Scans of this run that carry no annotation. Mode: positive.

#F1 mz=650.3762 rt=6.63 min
{"masses": [104.103, 124.995, 184.073, 185.076, 197.113, 226.953, 289.157, 421.218, 579.794, 647.427],
 "heights": [8, 9, 100, 11, 12, 11, 8, 9, 13, 10]}

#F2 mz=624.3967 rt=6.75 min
{"masses": [107.966, 124.993, 184.073, 185.075, 200.948, 226.949, 261.155, 262.918, 277.935, 288.924],
 "heights": [7, 7, 100, 14, 7, 6, 7, 8, 6, 6]}

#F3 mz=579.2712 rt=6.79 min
{"masses": [110.106, 184.073, 185.077, 226.949, 230.903, 245.073, 301.142, 302.142, 313.946, 577.369],
 "heights": [11, 100, 18, 11, 11, 12, 94, 37, 12, 11]}

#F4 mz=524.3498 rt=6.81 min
{"masses": [49.057, 104.107, 105.109, 155.004, 184.072, 185.075, 301.143, 341.304, 403.095, 506.358],
 "heights": [7, 35, 7, 10, 100, 10, 7, 11, 6, 12]}

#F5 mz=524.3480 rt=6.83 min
{"masses": [104.108, 124.998, 184.072, 209.098, 244.229, 274.887, 341.304, 342.306, 342.358, 506.357],
 "heights": [26, 14, 100, 13, 15, 13, 19, 14, 13, 18]}

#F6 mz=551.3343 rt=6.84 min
{"masses": [128.956, 148.957, 189.132, 262.930, 271.319, 315.226, 321.084, 363.221, 493.416, 493.726],
 "heights": [71, 74, 84, 77, 75, 73, 79, 100, 73, 91]}

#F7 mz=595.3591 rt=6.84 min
{"masses": [184.073, 185.081, 238.952, 259.079, 288.921, 304.917, 308.227, 371.165, 453.322, 593.349],
 "heights": [100, 18, 19, 16, 17, 19, 18, 37, 18, 19]}

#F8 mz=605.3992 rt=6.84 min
{"masses": [98.986, 177.093, 182.091, 184.071, 293.161, 334.238, 350.258, 362.297, 403.175, 499.945],
 "heights": [29, 41, 29, 100, 32, 29, 45, 29, 30, 32]}

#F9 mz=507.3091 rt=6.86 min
{"masses": [123.085, 184.069, 216.922, 236.913, 288.930, 325.046, 327.862, 335.120, 377.239, 421.220],
 "heights": [58, 56, 72, 64, 64, 100, 59, 56, 56, 57]}

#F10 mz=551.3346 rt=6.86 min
{"masses": [123.118, 184.075, 194.925, 208.008, 226.951, 249.161, 262.922, 279.915, 331.175, 468.883],
 "heights": [75, 93, 93, 80, 94, 78, 81, 100, 77, 78]}

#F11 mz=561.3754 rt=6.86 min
{"masses": [172.052, 230.963, 281.102, 288.923, 293.140, 347.718, 360.892, 375.232, 407.871, 496.342],
 "heights": [77, 57, 60, 73, 60, 100, 58, 67, 56, 98]}

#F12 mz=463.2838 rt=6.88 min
{"masses": [202.086, 223.064, 237.048, 247.126, 251.081, 293.126, 335.177, 337.162, 352.177, 419.186],
 "heights": [89, 82, 73, 71, 68, 68, 73, 86, 100, 68]}

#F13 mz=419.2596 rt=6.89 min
{"masses": [97.062, 138.168, 146.940, 147.082, 156.076, 265.154, 268.294, 355.820, 416.229, 417.305],
 "heights": [77, 71, 100, 77, 74, 77, 86, 88, 89, 92]}

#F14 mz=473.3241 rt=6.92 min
{"masses": [107.086, 107.974, 131.077, 171.004, 185.105, 200.060, 209.074, 223.100, 284.173, 329.261],
 "heights": [77, 87, 83, 61, 99, 100, 69, 63, 73, 77]}

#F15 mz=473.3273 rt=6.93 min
{"masses": [119.088, 131.082, 149.049, 151.116, 266.921, 268.067, 272.891, 274.923, 447.273, 471.356],
 "heights": [100, 82, 74, 87, 75, 78, 88, 75, 69, 69]}

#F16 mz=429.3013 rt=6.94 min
{"masses": [95.083, 97.990, 137.092, 155.068, 184.091, 217.045, 311.291, 312.304, 316.885, 380.913],
 "heights": [47, 57, 47, 49, 50, 44, 100, 56, 50, 47]}

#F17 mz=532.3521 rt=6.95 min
{"masses": [104.107, 146.981, 265.103, 354.246, 360.220, 363.187, 473.300, 473.377, 474.301, 475.305],
 "heights": [39, 9, 7, 6, 6, 5, 100, 11, 52, 13]}

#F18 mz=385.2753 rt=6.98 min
{"masses": [149.025, 151.014, 171.077, 244.914, 246.077, 249.115, 255.154, 260.889, 324.280, 346.254],
 "heights": [100, 50, 57, 59, 56, 57, 70, 52, 78, 52]}

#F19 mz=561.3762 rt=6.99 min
{"masses": [111.006, 205.134, 220.940, 223.029, 226.949, 288.931, 362.983, 451.196, 519.371, 532.791],
 "heights": [64, 100, 87, 69, 86, 65, 67, 71, 75, 72]}

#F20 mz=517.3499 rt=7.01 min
{"masses": [105.113, 259.204, 333.163, 348.227, 348.253, 366.872, 371.322, 403.279, 451.204, 463.153],
 "heights": [82, 88, 74, 100, 88, 95, 98, 79, 83, 83]}

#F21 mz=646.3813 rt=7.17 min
{"masses": [290.967, 294.936, 295.105, 463.340, 520.504, 529.393, 559.311, 587.330, 588.343, 589.400],
 "heights": [9, 8, 8, 9, 17, 9, 13, 100, 21, 9]}

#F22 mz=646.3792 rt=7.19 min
{"masses": [109.067, 221.123, 226.950, 264.266, 288.918, 301.947, 463.343, 463.378, 587.335, 588.331],
 "heights": [15, 14, 13, 13, 16, 14, 33, 18, 100, 31]}

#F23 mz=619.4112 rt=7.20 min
{"masses": [184.076, 191.067, 220.928, 226.946, 262.917, 333.215, 445.815, 484.831, 503.339, 505.296],
 "heights": [100, 87, 99, 74, 68, 69, 99, 86, 79, 72]}

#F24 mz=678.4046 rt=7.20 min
{"masses": [184.075, 185.078, 186.075, 213.129, 221.935, 322.881, 356.911, 434.886, 540.830, 676.411],
 "heights": [100, 14, 13, 14, 14, 12, 13, 14, 15, 13]}

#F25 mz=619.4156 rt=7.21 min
{"masses": [123.083, 161.016, 184.073, 192.945, 262.923, 291.230, 415.867, 573.394, 612.428, 617.407],
 "heights": [55, 51, 53, 48, 100, 71, 54, 51, 49, 76]}

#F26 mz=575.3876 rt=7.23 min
{"masses": [301.200, 309.109, 334.065, 369.343, 375.272, 381.174, 429.375, 455.090, 481.514, 515.309],
 "heights": [72, 65, 83, 78, 74, 100, 69, 91, 77, 82]}

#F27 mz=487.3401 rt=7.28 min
{"masses": [247.105, 287.032, 299.126, 304.964, 349.270, 362.890, 364.792, 466.795, 471.316, 485.279],
 "heights": [52, 60, 71, 100, 60, 63, 94, 78, 54, 62]}

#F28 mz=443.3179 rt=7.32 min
{"masses": [111.115, 130.059, 141.054, 159.119, 185.092, 234.052, 246.049, 261.143, 341.019, 389.173],
 "heights": [73, 100, 94, 99, 79, 76, 73, 75, 80, 80]}

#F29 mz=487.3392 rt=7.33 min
{"masses": [121.100, 197.076, 206.081, 239.128, 255.189, 313.061, 315.121, 326.984, 332.223, 351.846],
 "heights": [91, 78, 80, 72, 100, 66, 71, 66, 77, 71]}

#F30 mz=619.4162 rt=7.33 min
{"masses": [292.167, 303.172, 389.283, 399.663, 406.499, 424.908, 437.296, 440.427, 477.374, 591.465],
 "heights": [73, 81, 87, 100, 70, 77, 73, 76, 73, 83]}

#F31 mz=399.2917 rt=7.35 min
{"masses": [113.094, 135.121, 146.075, 189.093, 220.176, 225.073, 237.963, 245.048, 286.911, 368.230],
 "heights": [76, 100, 54, 58, 64, 66, 58, 58, 66, 55]}

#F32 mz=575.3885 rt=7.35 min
{"masses": [100.999, 121.102, 175.953, 235.125, 236.924, 304.906, 307.250, 399.833, 516.378, 533.398],
 "heights": [69, 62, 57, 67, 100, 71, 66, 58, 59, 61]}

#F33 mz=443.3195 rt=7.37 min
{"masses": [121.104, 137.134, 145.072, 190.170, 191.102, 215.144, 375.298, 377.147, 441.304, 441.366],
 "heights": [93, 66, 96, 71, 67, 68, 89, 100, 86, 81]}

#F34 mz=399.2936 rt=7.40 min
{"masses": [151.082, 217.111, 222.038, 279.047, 281.262, 290.160, 298.143, 310.075, 311.313, 313.061],
 "heights": [100, 96, 70, 74, 49, 78, 68, 53, 56, 58]}

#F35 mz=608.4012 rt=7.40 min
{"masses": [184.074, 185.080, 200.958, 229.070, 249.159, 282.944, 337.167, 349.171, 366.837, 373.292],
 "heights": [100, 28, 21, 13, 15, 16, 16, 23, 14, 14]}

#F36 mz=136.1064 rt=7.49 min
{"masses": [94.078, 103.068, 105.056, 106.066, 115.054, 118.070, 120.081, 121.089, 122.089, 134.093],
 "heights": [12, 12, 17, 22, 9, 19, 31, 100, 29, 14]}

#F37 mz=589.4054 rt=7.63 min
{"masses": [158.964, 180.135, 183.102, 251.059, 318.237, 361.240, 380.894, 398.875, 399.069, 520.342],
 "heights": [69, 69, 62, 65, 70, 59, 100, 77, 65, 78]}

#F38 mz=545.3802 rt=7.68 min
{"masses": [119.082, 123.041, 184.071, 185.092, 251.182, 270.199, 276.976, 322.880, 378.334, 476.321],
 "heights": [72, 84, 72, 100, 73, 81, 84, 72, 75, 72]}

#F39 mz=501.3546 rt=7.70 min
{"masses": [125.134, 146.068, 183.032, 261.062, 280.912, 369.243, 403.243, 427.011, 448.065, 499.324],
 "heights": [75, 83, 82, 78, 91, 77, 89, 89, 85, 100]}

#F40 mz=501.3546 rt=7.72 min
{"masses": [158.966, 194.937, 196.990, 211.094, 226.949, 237.926, 256.089, 279.240, 288.126, 316.910],
 "heights": [60, 73, 73, 60, 80, 75, 64, 81, 100, 65]}

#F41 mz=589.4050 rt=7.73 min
{"masses": [163.113, 171.997, 205.054, 257.119, 333.137, 342.885, 358.070, 420.207, 493.252, 505.209],
 "heights": [59, 100, 60, 81, 75, 54, 67, 61, 61, 56]}

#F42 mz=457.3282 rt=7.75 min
{"masses": [136.931, 155.035, 184.067, 191.102, 285.191, 338.202, 349.241, 383.267, 388.176, 455.374],
 "heights": [64, 70, 56, 100, 91, 68, 74, 58, 58, 65]}

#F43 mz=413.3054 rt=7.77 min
{"masses": [96.089, 149.093, 209.072, 224.113, 256.985, 259.909, 295.185, 313.209, 351.189, 402.185],
 "heights": [72, 79, 77, 75, 72, 76, 76, 73, 100, 77]}

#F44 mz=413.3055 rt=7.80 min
{"masses": [135.077, 145.059, 189.019, 194.931, 207.205, 236.118, 240.261, 258.029, 267.197, 295.205],
 "heights": [52, 100, 91, 70, 55, 96, 41, 80, 79, 38]}

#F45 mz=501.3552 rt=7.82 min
{"masses": [116.037, 158.967, 200.948, 222.982, 251.163, 289.218, 351.200, 434.328, 435.220, 498.521],
 "heights": [75, 79, 65, 66, 69, 69, 68, 68, 100, 79]}

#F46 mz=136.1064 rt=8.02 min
{"masses": [105.066, 106.065, 115.058, 118.067, 119.070, 120.080, 121.089, 130.064, 134.096, 136.110],
 "heights": [10, 9, 8, 10, 21, 33, 100, 8, 28, 16]}

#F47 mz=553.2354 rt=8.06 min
{"masses": [189.054, 220.939, 226.949, 279.070, 288.925, 328.179, 370.807, 379.271, 522.308, 551.313],
 "heights": [100, 85, 89, 95, 83, 88, 85, 91, 86, 89]}

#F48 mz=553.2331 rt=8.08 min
{"masses": [160.029, 179.108, 234.996, 249.095, 265.135, 325.168, 436.383, 537.328, 550.328, 551.362],
 "heights": [70, 100, 67, 70, 68, 90, 67, 65, 67, 89]}

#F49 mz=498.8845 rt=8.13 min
{"masses": [158.962, 161.126, 189.049, 202.052, 221.078, 226.950, 236.059, 239.090, 243.067, 253.145],
 "heights": [17, 16, 18, 20, 22, 100, 17, 20, 20, 21]}

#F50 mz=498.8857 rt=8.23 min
{"masses": [219.101, 225.109, 226.950, 228.959, 239.101, 257.112, 259.091, 333.715, 373.196, 497.345],
 "heights": [30, 20, 100, 20, 24, 26, 20, 22, 22, 27]}

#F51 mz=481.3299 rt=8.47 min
{"masses": [115.036, 118.969, 137.054, 166.069, 175.069, 179.070, 210.908, 241.066, 425.390, 437.327],
 "heights": [73, 82, 100, 99, 73, 93, 84, 87, 91, 73]}

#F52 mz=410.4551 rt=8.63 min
{"masses": [93.069, 109.100, 125.058, 139.112, 158.966, 186.216, 214.263, 244.288, 270.310, 309.163],
 "heights": [74, 79, 72, 80, 75, 100, 80, 72, 68, 73]}

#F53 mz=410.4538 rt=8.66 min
{"masses": [111.077, 123.065, 162.937, 183.115, 184.077, 195.175, 209.042, 223.052, 240.039, 321.158],
 "heights": [91, 98, 80, 84, 89, 80, 84, 91, 100, 92]}

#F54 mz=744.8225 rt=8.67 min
{"masses": [104.107, 184.072, 265.965, 320.854, 379.275, 385.233, 402.750, 472.318, 660.336, 714.833],
 "heights": [16, 29, 14, 15, 24, 100, 15, 32, 17, 15]}

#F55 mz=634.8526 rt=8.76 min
{"masses": [158.960, 174.952, 184.081, 226.950, 249.140, 250.153, 255.176, 260.912, 268.130, 417.318],
 "heights": [27, 18, 17, 100, 17, 17, 16, 15, 16, 15]}

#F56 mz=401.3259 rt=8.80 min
{"masses": [95.085, 107.050, 145.101, 161.098, 190.129, 193.201, 213.163, 253.189, 383.326, 384.332],
 "heights": [72, 59, 76, 100, 59, 63, 58, 63, 72, 65]}

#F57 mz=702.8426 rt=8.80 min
{"masses": [226.949, 247.011, 262.269, 294.931, 362.930, 383.321, 387.267, 430.909, 435.353, 501.317],
 "heights": [100, 14, 16, 31, 24, 16, 15, 14, 15, 18]}

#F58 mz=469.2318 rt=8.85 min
{"masses": [126.064, 129.060, 165.050, 177.016, 244.976, 305.246, 377.317, 401.262, 402.266, 467.345],
 "heights": [17, 13, 14, 13, 14, 28, 18, 100, 38, 15]}

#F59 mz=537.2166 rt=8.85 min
{"masses": [123.081, 181.157, 182.045, 200.951, 275.270, 401.264, 402.270, 419.326, 467.351, 491.389],
 "heights": [9, 9, 11, 18, 10, 100, 28, 9, 9, 10]}

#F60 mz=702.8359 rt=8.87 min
{"masses": [226.951, 239.078, 290.143, 312.100, 323.120, 329.255, 362.923, 363.984, 430.909, 613.362],
 "heights": [100, 21, 24, 24, 21, 23, 28, 18, 25, 22]}

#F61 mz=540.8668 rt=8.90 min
{"masses": [133.079, 137.062, 200.949, 221.970, 283.148, 308.944, 336.928, 353.191, 419.758, 473.318],
 "heights": [19, 14, 100, 16, 15, 14, 26, 18, 15, 25]}

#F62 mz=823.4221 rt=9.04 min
{"masses": [226.949, 253.192, 534.399, 687.481, 688.487, 688.552, 689.510, 812.865, 821.535, 821.585],
 "heights": [12, 13, 12, 100, 30, 13, 16, 15, 13, 15]}

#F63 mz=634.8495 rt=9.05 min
{"masses": [158.965, 226.950, 228.140, 267.090, 272.135, 294.930, 332.197, 362.911, 372.934, 632.468],
 "heights": [32, 100, 21, 25, 19, 28, 21, 26, 18, 29]}

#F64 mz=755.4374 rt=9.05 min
{"masses": [158.968, 184.075, 198.962, 391.320, 413.875, 419.351, 658.402, 687.486, 688.489, 689.492],
 "heights": [12, 11, 10, 12, 10, 10, 10, 100, 46, 10]}

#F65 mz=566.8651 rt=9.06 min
{"masses": [158.962, 184.067, 226.949, 262.118, 295.155, 307.177, 448.397, 455.302, 499.353, 521.247],
 "heights": [27, 12, 100, 12, 12, 12, 13, 12, 12, 15]}

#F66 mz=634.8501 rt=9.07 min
{"masses": [175.144, 226.953, 231.111, 253.127, 316.029, 322.187, 362.925, 430.915, 432.250, 447.408],
 "heights": [19, 100, 23, 21, 24, 21, 30, 46, 24, 30]}

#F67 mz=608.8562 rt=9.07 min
{"masses": [200.952, 224.092, 226.948, 268.938, 336.927, 337.938, 402.892, 405.316, 472.892, 606.419],
 "heights": [37, 21, 33, 27, 100, 38, 18, 20, 26, 19]}

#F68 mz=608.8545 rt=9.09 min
{"masses": [200.951, 211.126, 226.959, 265.961, 288.928, 336.928, 404.913, 472.810, 474.316, 543.382],
 "heights": [42, 17, 16, 16, 14, 100, 22, 14, 14, 14]}

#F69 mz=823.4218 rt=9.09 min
{"masses": [158.964, 216.920, 296.151, 304.160, 449.857, 670.462, 687.479, 688.489, 689.505, 821.617],
 "heights": [21, 19, 19, 19, 20, 21, 100, 58, 32, 52]}

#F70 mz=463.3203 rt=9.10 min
{"masses": [96.088, 105.068, 120.985, 124.121, 158.961, 179.068, 239.094, 374.308, 393.310, 461.315],
 "heights": [74, 75, 100, 80, 88, 78, 80, 66, 67, 70]}

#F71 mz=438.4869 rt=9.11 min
{"masses": [91.054, 107.084, 133.064, 135.082, 153.093, 154.093, 157.090, 186.223, 214.252, 215.252],
 "heights": [42, 44, 66, 100, 44, 52, 63, 44, 90, 45]}

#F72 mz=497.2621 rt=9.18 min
{"masses": [140.959, 158.962, 205.062, 226.948, 297.126, 428.095, 429.293, 430.295, 494.777, 495.295],
 "heights": [4, 15, 4, 9, 4, 4, 100, 27, 4, 14]}

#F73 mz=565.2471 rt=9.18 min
{"masses": [158.963, 184.074, 205.033, 226.953, 363.334, 421.140, 429.291, 430.296, 431.293, 495.301],
 "heights": [16, 9, 10, 68, 8, 9, 100, 46, 17, 12]}

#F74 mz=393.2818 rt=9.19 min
{"masses": [107.049, 109.104, 120.987, 127.150, 149.023, 169.063, 183.996, 221.972, 281.170, 305.201],
 "heights": [25, 26, 22, 23, 100, 23, 22, 21, 41, 23]}

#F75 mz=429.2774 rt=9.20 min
{"masses": [109.100, 110.109, 141.057, 158.963, 159.971, 161.106, 187.032, 205.045, 226.952, 423.779],
 "heights": [35, 32, 49, 100, 33, 28, 34, 51, 30, 30]}

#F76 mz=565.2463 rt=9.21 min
{"masses": [74.036, 158.963, 226.950, 227.954, 413.255, 429.296, 430.299, 495.303, 495.362, 496.302],
 "heights": [13, 25, 61, 20, 15, 100, 18, 19, 19, 19]}

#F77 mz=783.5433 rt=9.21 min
{"masses": [198.134, 309.168, 362.922, 393.192, 393.296, 394.299, 395.299, 413.264, 414.272, 429.295],
 "heights": [3, 4, 4, 4, 100, 16, 4, 61, 27, 4]}

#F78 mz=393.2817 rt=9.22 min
{"masses": [107.964, 135.046, 149.022, 150.031, 171.061, 200.962, 281.146, 281.177, 282.171, 287.164],
 "heights": [23, 28, 100, 15, 19, 13, 19, 21, 21, 13]}

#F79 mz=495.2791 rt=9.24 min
{"masses": [93.069, 137.097, 158.962, 191.108, 226.954, 241.037, 299.275, 429.296, 430.309, 493.341],
 "heights": [31, 37, 100, 30, 86, 30, 29, 50, 30, 32]}

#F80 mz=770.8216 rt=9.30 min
{"masses": [158.962, 184.072, 226.952, 294.942, 352.904, 362.926, 363.934, 387.288, 413.257, 768.650],
 "heights": [21, 86, 71, 38, 22, 100, 21, 21, 34, 21]}

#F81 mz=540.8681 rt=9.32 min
{"masses": [129.996, 132.986, 158.964, 191.099, 200.951, 268.935, 283.185, 330.152, 478.287, 496.352],
 "heights": [14, 15, 15, 18, 100, 17, 15, 17, 16, 15]}

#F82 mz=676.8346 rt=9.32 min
{"masses": [200.952, 200.982, 226.952, 243.940, 336.926, 405.365, 446.903, 589.483, 607.448, 673.476],
 "heights": [100, 14, 15, 15, 42, 14, 20, 21, 22, 16]}

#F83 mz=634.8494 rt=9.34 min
{"masses": [158.963, 209.115, 226.948, 353.175, 362.926, 430.916, 459.344, 472.891, 631.464, 632.438],
 "heights": [36, 16, 100, 15, 55, 29, 15, 13, 23, 16]}

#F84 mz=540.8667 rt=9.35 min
{"masses": [162.937, 200.952, 226.949, 242.937, 265.959, 336.924, 463.795, 475.343, 506.448, 539.009],
 "heights": [16, 100, 31, 17, 20, 87, 16, 28, 17, 23]}

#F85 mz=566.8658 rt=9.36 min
{"masses": [135.076, 151.079, 158.963, 217.124, 226.949, 256.253, 266.163, 421.164, 497.318, 539.322],
 "heights": [10, 10, 50, 12, 100, 10, 9, 9, 15, 9]}

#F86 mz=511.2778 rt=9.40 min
{"masses": [158.966, 171.077, 174.068, 296.130, 379.268, 443.310, 444.310, 444.382, 472.809, 484.351],
 "heights": [8, 8, 8, 10, 9, 100, 53, 10, 8, 9]}

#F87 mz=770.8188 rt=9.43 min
{"masses": [184.073, 226.950, 247.093, 294.938, 362.924, 393.290, 430.914, 498.331, 499.312, 565.310],
 "heights": [45, 100, 15, 55, 54, 15, 53, 20, 15, 15]}

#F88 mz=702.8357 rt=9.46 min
{"masses": [226.950, 227.960, 233.988, 294.934, 353.019, 362.927, 395.151, 429.292, 430.915, 485.219],
 "heights": [100, 9, 8, 17, 7, 20, 8, 9, 17, 7]}

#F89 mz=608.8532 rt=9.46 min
{"masses": [131.087, 147.116, 193.118, 200.951, 226.951, 265.144, 265.968, 285.184, 415.289, 605.417],
 "heights": [9, 11, 9, 100, 21, 13, 10, 11, 12, 10]}

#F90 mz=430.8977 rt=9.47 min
{"masses": [90.979, 158.964, 159.966, 163.098, 172.211, 174.954, 226.953, 391.382, 428.364, 429.180],
 "heights": [30, 100, 14, 16, 15, 12, 23, 13, 13, 12]}

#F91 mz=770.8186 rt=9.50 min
{"masses": [185.081, 226.950, 282.890, 294.935, 362.927, 377.294, 430.919, 433.324, 455.298, 498.901],
 "heights": [17, 100, 18, 41, 41, 24, 33, 17, 19, 29]}

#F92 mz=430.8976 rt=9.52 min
{"masses": [90.974, 96.089, 123.089, 158.964, 161.015, 226.952, 227.957, 341.313, 375.287, 429.226],
 "heights": [17, 14, 17, 100, 18, 51, 12, 13, 15, 17]}

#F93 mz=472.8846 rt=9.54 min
{"masses": [123.041, 129.991, 138.098, 200.953, 211.109, 226.950, 238.928, 271.080, 470.416, 471.322],
 "heights": [13, 14, 12, 100, 12, 23, 14, 12, 12, 22]}

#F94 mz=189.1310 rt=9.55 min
{"masses": [115.047, 131.078, 134.096, 135.098, 148.112, 149.119, 150.124, 158.084, 160.110, 172.113],
 "heights": [14, 11, 100, 14, 14, 21, 27, 14, 14, 13]}

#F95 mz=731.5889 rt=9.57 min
{"masses": [123.116, 226.949, 320.881, 336.904, 376.321, 377.303, 378.307, 457.355, 711.477, 729.435],
 "heights": [7, 14, 7, 7, 7, 100, 35, 7, 7, 7]}

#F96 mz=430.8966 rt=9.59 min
{"masses": [90.975, 150.984, 158.963, 160.962, 177.137, 226.951, 261.135, 294.938, 359.226, 429.328],
 "heights": [27, 16, 100, 21, 20, 44, 16, 17, 15, 16]}

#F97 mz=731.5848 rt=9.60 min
{"masses": [158.960, 204.974, 226.951, 277.188, 377.300, 378.304, 379.329, 457.324, 466.531, 527.385],
 "heights": [15, 13, 21, 12, 100, 49, 23, 33, 14, 14]}

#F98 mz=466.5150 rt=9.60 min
{"masses": [115.060, 128.114, 150.059, 158.963, 209.086, 215.243, 226.953, 235.131, 271.325, 404.822],
 "heights": [81, 97, 81, 88, 72, 100, 85, 75, 87, 69]}

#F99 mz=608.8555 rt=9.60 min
{"masses": [151.118, 200.951, 201.956, 226.950, 259.097, 265.969, 268.942, 331.182, 404.912, 519.365],
 "heights": [7, 100, 14, 12, 8, 8, 9, 7, 7, 8]}

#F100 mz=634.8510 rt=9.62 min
{"masses": [158.964, 226.950, 227.955, 245.063, 294.935, 340.170, 355.010, 362.929, 499.341, 567.397],
 "heights": [46, 100, 12, 13, 15, 13, 12, 28, 22, 15]}

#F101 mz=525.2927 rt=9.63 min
{"masses": [235.122, 239.241, 320.865, 457.326, 458.325, 459.333, 522.585, 522.595, 523.590, 525.295],
 "heights": [9, 10, 12, 100, 40, 17, 13, 11, 16, 11]}

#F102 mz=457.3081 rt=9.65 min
{"masses": [167.110, 226.946, 233.079, 234.085, 252.882, 254.975, 391.319, 392.327, 412.264, 455.297],
 "heights": [49, 56, 100, 46, 57, 60, 48, 54, 50, 54]}

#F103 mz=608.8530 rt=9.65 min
{"masses": [200.951, 226.951, 268.943, 294.946, 310.922, 336.922, 378.900, 489.342, 573.329, 590.472],
 "heights": [100, 14, 9, 10, 11, 17, 10, 11, 9, 9]}

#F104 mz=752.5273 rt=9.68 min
{"masses": [95.087, 175.151, 226.947, 307.304, 361.274, 362.279, 362.926, 392.293, 611.518, 687.876],
 "heights": [15, 12, 18, 21, 100, 26, 28, 14, 17, 13]}

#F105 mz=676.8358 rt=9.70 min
{"masses": [158.961, 200.950, 216.931, 226.949, 265.966, 268.846, 268.953, 270.973, 336.923, 404.919],
 "heights": [13, 100, 11, 14, 21, 12, 12, 14, 43, 34]}

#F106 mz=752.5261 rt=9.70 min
{"masses": [134.103, 203.178, 226.947, 361.272, 362.276, 363.287, 392.298, 393.309, 394.289, 685.447],
 "heights": [23, 28, 23, 100, 46, 21, 20, 23, 23, 20]}

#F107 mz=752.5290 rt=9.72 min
{"masses": [121.102, 158.962, 226.948, 301.134, 361.274, 362.278, 392.294, 393.300, 611.540, 612.547],
 "heights": [12, 18, 13, 13, 100, 41, 33, 19, 18, 12]}

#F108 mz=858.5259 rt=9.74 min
{"masses": [226.951, 294.939, 362.920, 391.320, 447.900, 597.412, 655.463, 732.523, 790.571, 791.576],
 "heights": [63, 19, 20, 20, 25, 25, 20, 19, 100, 59]}

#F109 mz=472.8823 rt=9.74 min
{"masses": [132.987, 197.973, 200.953, 201.971, 226.950, 265.963, 268.948, 385.151, 405.324, 471.352],
 "heights": [14, 13, 100, 15, 24, 15, 13, 16, 14, 18]}

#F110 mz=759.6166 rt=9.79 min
{"masses": [184.073, 195.101, 200.955, 216.934, 226.951, 336.926, 391.316, 391.401, 392.321, 393.297],
 "heights": [9, 4, 6, 6, 7, 4, 100, 4, 48, 11]}

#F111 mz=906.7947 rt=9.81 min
{"masses": [199.031, 226.951, 294.939, 319.160, 362.924, 430.914, 430.966, 498.898, 634.867, 710.529],
 "heights": [17, 31, 26, 18, 22, 100, 17, 47, 27, 20]}

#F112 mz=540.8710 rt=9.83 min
{"masses": [158.963, 197.980, 200.951, 217.197, 226.952, 471.350, 472.393, 475.300, 492.328, 538.598],
 "heights": [29, 11, 100, 13, 24, 19, 12, 12, 11, 13]}

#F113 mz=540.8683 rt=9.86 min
{"masses": [158.967, 200.951, 226.953, 252.877, 266.980, 284.284, 336.137, 471.341, 472.339, 539.265],
 "heights": [17, 100, 61, 15, 15, 15, 14, 41, 25, 15]}

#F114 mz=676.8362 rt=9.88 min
{"masses": [200.952, 226.952, 294.938, 336.928, 338.969, 362.925, 404.919, 430.906, 446.902, 656.515],
 "heights": [100, 28, 22, 55, 16, 18, 22, 15, 19, 17]}

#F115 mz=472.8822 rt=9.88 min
{"masses": [129.990, 158.959, 200.952, 225.181, 226.950, 260.934, 336.937, 337.183, 412.141, 471.343],
 "heights": [20, 15, 100, 18, 20, 16, 15, 14, 15, 53]}

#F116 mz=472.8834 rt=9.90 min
{"masses": [129.996, 186.134, 195.099, 200.953, 200.997, 222.959, 265.961, 378.925, 402.681, 471.341],
 "heights": [13, 14, 14, 100, 14, 14, 14, 29, 18, 49]}

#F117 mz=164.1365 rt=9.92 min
{"masses": [118.077, 120.079, 121.088, 132.082, 134.097, 135.105, 136.110, 148.111, 149.118, 150.094],
 "heights": [9, 35, 29, 11, 80, 100, 25, 31, 14, 10]}

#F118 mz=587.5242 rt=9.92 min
{"masses": [109.971, 158.964, 200.951, 203.138, 226.949, 228.962, 248.145, 331.255, 453.151, 583.900],
 "heights": [52, 100, 97, 60, 94, 52, 56, 56, 52, 61]}

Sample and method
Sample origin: Acropora yongei
MS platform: maXis
This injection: material: coral tissue extract; extract: 70% methanol; method: C18 UPLC, positive ESI, maXis Q-TOF
Data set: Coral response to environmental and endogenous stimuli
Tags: coral, bleaching, growth, ontogeny
Accession: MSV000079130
